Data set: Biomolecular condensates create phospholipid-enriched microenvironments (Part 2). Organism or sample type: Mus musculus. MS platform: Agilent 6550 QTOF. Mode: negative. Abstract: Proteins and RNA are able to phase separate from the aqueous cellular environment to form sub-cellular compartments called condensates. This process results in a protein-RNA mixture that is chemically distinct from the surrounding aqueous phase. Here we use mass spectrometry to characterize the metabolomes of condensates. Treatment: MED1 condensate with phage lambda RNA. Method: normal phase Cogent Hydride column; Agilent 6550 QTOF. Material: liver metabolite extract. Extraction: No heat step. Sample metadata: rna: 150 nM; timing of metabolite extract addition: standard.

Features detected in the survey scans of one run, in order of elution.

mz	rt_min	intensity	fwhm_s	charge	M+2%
207.000	2.02	1.5e4	28	-	-
276.025	2.02	1.4e4	25	-	-
173.055	2.02	1.3e4	10	-	-
497.015	2.02	1.3e4	27	-	-
272.999	2.02	1.3e4	15	-	-
721.027	2.02	1.3e4	8	-	-
649.025	2.02	1.2e4	17	-	-
100.961	2.02	1.2e4	8	-	-
696.028	2.02	1.2e4	7	-	-
206.015	2.02	1.1e4	14	-	-
216.992	2.02	1.1e4	14	-	-
580.021	2.02	1.1e4	7	-	-
670.031	2.02	1.1e4	19	-	-
518.018	2.02	1.0e4	9	-	-
244.989	2.03	4.0e4	116	-	-
220.028	2.03	3.0e4	20	-	-
259.002	2.03	2.7e4	103	-	-
182.989	2.03	1.3e4	24	-	-
218.009	2.03	1.3e4	17	-	-
434.013	2.03	1.3e4	29	-	-
492.019	2.03	1.1e4	11	-	-
464.015	2.03	1.1e4	12	-	-
386.009	2.03	1.0e4	9	-	-
698.022	2.03	1.0e4	8	-	-
363.003	2.05	2.0e4	42	-	-
339.007	2.05	1.7e4	43	-	-
319.002	2.05	1.6e4	77	-	-
415.006	2.05	1.5e4	68	-	-
196.986	2.05	1.3e4	24	-	-
312.010	2.05	1.2e4	7	-	-
314.013	2.05	1.1e4	10	-	-
751.026	2.05	1.0e4	10	-	-
775.027	2.05	1.0e4	10	-	-
723.025	2.05	1.0e4	9	-	-
426.999	2.07	1.8e4	37	-	-
330.003	2.07	1.7e4	72	-	-
370.999	2.07	1.6e4	44	-	-
561.489	2.07	1.5e4	20	-	-
508.037	2.07	1.5e4	20	-	-
278.153	2.07	1.5e4	15	-	-
659.051	2.07	1.5e4	26	-	-
433.009	2.07	1.5e4	60	-	-
329.154	2.07	1.4e4	12	-	-
622.026	2.07	1.1e4	5	-	-
373.008	2.08	2.3e4	95	-	-
453.003	2.08	1.5e4	36	-	-
421.006	2.08	1.4e4	46	-	-
506.018	2.08	1.1e4	12	-	-
428.014	2.08	9.9e3	7	-	-
394.011	2.10	1.4e4	30	-	-
301.004	2.10	1.3e4	21	-	-
402.009	2.10	1.3e4	23	-	-
283.000	2.10	1.2e4	36	-	-
498.019	2.10	1.1e4	22	-	-
187.000	2.10	1.1e4	9	-	-
333.025	2.12	2.0e4	11	-	-
515.015	2.12	1.4e4	28	-	-
87.045	2.12	1.3e4	7	-	-
374.011	2.12	1.3e4	21	-	-
103.003	2.12	1.2e4	13	-	-
212.981	2.13	2.0e4	43	-	-
299.002	2.13	1.3e4	18	-	-
416.016	2.13	1.3e4	27	-	-
159.030	2.13	1.2e4	7	-	-
351.221	2.15	2.7e4	35	-	-
311.169	2.15	2.4e4	46	-	-
320.996	2.15	2.0e4	11	-	-
127.002	2.15	1.8e4	56	-	-
323.002	2.15	1.7e4	12	-	-
225.001	2.15	1.6e4	66	-	-
209.066	2.15	1.3e4	7	-	-
364.008	2.15	1.3e4	20	-	-
265.148	2.17	1.7e4	34	-	-
294.987	2.18	3.3e4	128	-	-
255.088	2.18	2.2e4	36	-	-
339.198	2.18	1.5e4	19	-	-
300.016	2.18	1.4e4	11	-	-
439.009	2.18	1.3e4	47	-	-
213.013	2.21	3.8e4	37	-	-
219.488	2.21	2.3e4	21	-	-
288.998	2.21	1.6e4	38	-	-
290.011	2.21	1.5e4	16	-	-
219.996	2.21	1.4e4	12	-	-
441.003	2.23	2.4e4	91	-	-
431.088	2.23	1.3e4	20	-	-
254.989	2.25	3.6e4	20	-	-
282.034	2.25	2.5e4	10	-	-
379.252	2.25	2.3e4	33	-	-
463.187	2.25	1.6e4	15	-	-
332.676	2.25	1.6e4	8	-	-
123.545	2.25	1.6e4	8	-	-
101.002	2.25	1.4e4	32	-	-
343.003	2.27	2.8e4	82	-	-
425.013	2.27	2.4e4	20	-	-
146.042	2.27	1.9e4	16	-	-
361.005	2.27	1.7e4	43	-	-
304.027	2.27	1.7e4	8	-	-
111.019	2.28	3.0e4	12	-	-
458.998	2.28	2.6e4	49	-	-
325.180	2.28	2.4e4	52	-	-
370.116	2.28	2.3e4	10	-	-
306.051	2.28	2.1e4	7	-	-
131.035	2.28	1.8e4	20	-	-
384.013	2.28	1.5e4	39	-	-
236.998	2.28	1.5e4	54	-	-
241.574	2.28	1.5e4	24	-	-
332.174	2.30	3.5e4	19	-	-
213.055	2.30	1.8e4	8	-	-
143.081	2.30	1.7e4	7	-	-
303.083	2.30	1.7e4	7	-	-
275.001	2.30	1.4e4	38	-	-
189.040	2.31	4.3e4	16	-	-
182.031	2.31	4.0e4	32	-	-
330.035	2.31	3.0e4	11	-	-
228.161	2.31	2.9e4	33	-	-
157.123	2.31	2.2e4	16	-	-
269.249	2.31	1.8e4	16	-	-
406.021	2.31	1.7e4	40	-	-
185.155	2.31	1.6e4	7	-	-
199.171	2.31	1.5e4	12	-	-
241.217	2.31	1.5e4	13	-	-
213.186	2.31	1.4e4	9	-	-
401.106	2.33	4.3e4	10	-	-
351.015	2.33	2.7e4	12	-	-
417.009	2.33	2.1e4	61	-	-
158.106	2.33	2.1e4	18	-	-
108.486	2.33	1.7e4	4	-	-
307.004	2.33	1.6e4	48	-	-
114.031	2.35	2.4e4	13	-	-
118.928	2.35	1.9e4	35	-	-
337.005	2.35	1.5e4	28	-	-
184.007	2.36	2.8e4	21	-	-
333.032	2.36	2.6e4	8	-	-
97.004	2.36	1.6e4	4	-	-
331.002	2.38	2.0e4	10	-	-
114.934	2.40	3.1e4	120	-	-
548.023	2.40	1.6e4	9	-	-
217.981	2.41	3.3e4	19	-	-
590.150	2.41	2.1e4	7	-	-
242.990	2.43	2.7e4	73	-	-
124.008	2.43	2.7e4	16	-	-
353.000	2.43	2.0e4	28	-	-
320.997	2.43	1.8e4	10	-	-
182.994	2.43	1.8e4	9	-	-
473.029	2.48	4.2e4	18	-	-
491.041	2.50	1.6e4	8	-	-
39.004	2.53	4.3e4	224	-	-
250.954	2.53	3.4e4	15	-	-
307.103	2.53	2.0e4	14	-	-
289.276	2.55	2.3e4	18	-	-
94.981	2.56	2.8e4	37	-	-
258.922	2.56	2.7e4	32	-	-
330.042	2.60	3.0e4	13	-	-
268.994	2.60	2.0e4	65	-	-
118.928	2.60	1.8e4	29	-	-
369.007	2.61	2.4e4	105	-	-
215.067	2.61	2.1e4	49	-	-
379.252	2.61	1.9e4	7	-	-
255.088	2.61	1.7e4	6	-	-
503.268	2.63	2.8e4	30	-	-
331.027	2.63	2.7e4	13	-	-
131.035	2.63	2.4e4	17	-	-
182.997	2.63	1.8e4	13	-	-
272.995	2.65	4.3e4	15	-	-
463.188	2.65	3.4e4	19	2	-
157.123	2.65	2.3e4	18	-	-
254.994	2.65	2.2e4	17	-	-
307.098	2.65	2.0e4	14	-	-
199.170	2.65	2.0e4	6	-	-
503.008	2.65	2.0e4	76	-	-
295.890	2.65	1.9e4	6	-	-
351.221	2.65	1.9e4	12	-	-
185.155	2.65	1.7e4	5	-	-
187.072	2.66	4.4e4	24	-	-
219.488	2.66	3.9e4	21	-	-
330.036	2.66	3.3e4	17	-	-
235.923	2.66	3.1e4	40	-	-
290.016	2.66	2.5e4	43	-	-
143.082	2.66	2.5e4	17	-	-
171.139	2.66	2.3e4	37	-	-
159.066	2.66	2.2e4	10	-	-
269.249	2.66	2.1e4	9	-	-
241.217	2.66	2.0e4	7	-	-
212.980	2.66	1.7e4	18	-	-
151.061	2.68	3.6e4	11	-	-
334.063	2.68	2.8e4	68	-	-
123.545	2.68	2.6e4	17	-	-
88.004	2.68	2.5e4	45	-	-
227.202	2.68	2.2e4	7	-	-
143.108	2.68	2.2e4	39	-	-
272.060	2.68	2.1e4	7	-	-
213.186	2.68	1.9e4	5	-	-
132.996	2.68	1.7e4	4	-	-
158.106	2.69	3.9e4	20	-	-
127.015	2.71	2.3e4	10	-	-
481.131	2.76	2.4e4	22	-	-
320.997	2.76	1.6e4	7	-	-
268.996	2.76	1.5e4	14	-	-
375.005	2.76	1.5e4	10	-	-
140.985	2.76	1.4e4	10	-	-
